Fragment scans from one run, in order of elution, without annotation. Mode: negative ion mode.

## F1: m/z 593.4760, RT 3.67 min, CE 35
80.906, 26%;
94.078, 23%;
104.941, 27%;
104.944, 26%;
210.934, 30%;
281.248, 84%;
306.241, 26%;
311.221, 100%;
593.477, 35%

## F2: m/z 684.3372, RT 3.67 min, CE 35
112.985, 90%;
250.119, 37%;
283.338, 38%;
323.318, 40%;
335.089, 34%;
506.319, 100%;
508.736, 35%;
670.199, 42%

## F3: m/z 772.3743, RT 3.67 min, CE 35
89.947, 16%;
101.988, 18%;
118.944, 24%;
119.159, 28%;
158.974, 53%;
177.785, 37%;
236.755, 31%;
251.976, 34%;
260.807, 33%;
292.679, 35%;
325.331, 35%;
356.889, 38%;
445.399, 39%;
462.285, 98%;
497.573, 39%;
594.382, 67%;
726.474, 100%

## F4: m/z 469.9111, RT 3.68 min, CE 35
67.036, 31%;
129.975, 100%;
168.090, 29%;
240.731, 34%;
372.026, 32%;
380.267, 37%

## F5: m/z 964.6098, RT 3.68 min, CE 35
136.975, 25%;
178.807, 31%;
202.797, 31%;
231.751, 32%;
249.840, 27%;
268.154, 29%;
387.011, 33%;
918.607, 100%

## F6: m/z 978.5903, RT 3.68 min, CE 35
104.886, 58%;
124.145, 54%;
125.865, 59%;
295.858, 87%;
317.718, 84%;
340.695, 81%;
401.725, 97%;
423.818, 75%;
480.383, 96%;
775.798, 89%;
850.202, 100%

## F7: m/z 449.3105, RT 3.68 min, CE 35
78.929, 7%;
84.085, 8%;
94.924, 7%;
94.944, 7%;
109.139, 8%;
141.103, 49%;
173.085, 7%;
219.123, 8%;
246.071, 7%;
405.347, 100%

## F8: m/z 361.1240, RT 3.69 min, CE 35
61.988, 100%;
80.186, 7%;
88.143, 7%;
119.102, 8%;
144.440, 7%;
146.726, 7%;
147.288, 11%;
147.296, 14%;
147.306, 20%;
147.316, 30%;
147.325, 16%;
147.334, 10%;
173.407, 56%

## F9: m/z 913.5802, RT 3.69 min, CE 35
110.126, 3%;
257.153, 21%;
278.791, 4%;
417.738, 4%;
440.054, 4%;
605.382, 10%;
674.704, 4%;
913.580, 100%

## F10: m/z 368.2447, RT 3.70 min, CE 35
70.937, 16%;
184.124, 13%;
185.799, 14%;
187.129, 14%;
199.045, 24%;
199.873, 14%;
224.076, 61%;
256.947, 13%;
264.034, 16%;
293.298, 13%;
296.096, 59%;
324.092, 100%

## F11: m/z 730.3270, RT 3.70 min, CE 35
89.891, 29%;
100.934, 36%;
104.912, 28%;
104.916, 29%;
112.140, 32%;
114.866, 27%;
122.093, 31%;
158.975, 49%;
239.750, 32%;
393.287, 34%;
462.288, 100%;
497.990, 34%;
500.084, 30%;
524.236, 28%;
529.835, 30%;
552.339, 93%;
563.983, 31%;
594.385, 83%;
639.554, 29%;
684.435, 89%

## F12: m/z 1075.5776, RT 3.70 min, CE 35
107.005, 45%;
115.920, 58%;
147.848, 55%;
158.975, 100%;
273.242, 64%;
389.987, 67%;
503.592, 61%;
967.181, 78%;
1063.690, 78%

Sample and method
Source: Homo sapiens
Mass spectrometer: Obitrap ID-X Tribrid
Decomposition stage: Fresh
Time: 2-10 days (fresh, pre-placement)
Material: tibial bone
Method: HILIC, negative ESI, metabolomics
Clinical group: deceased body donor
Title: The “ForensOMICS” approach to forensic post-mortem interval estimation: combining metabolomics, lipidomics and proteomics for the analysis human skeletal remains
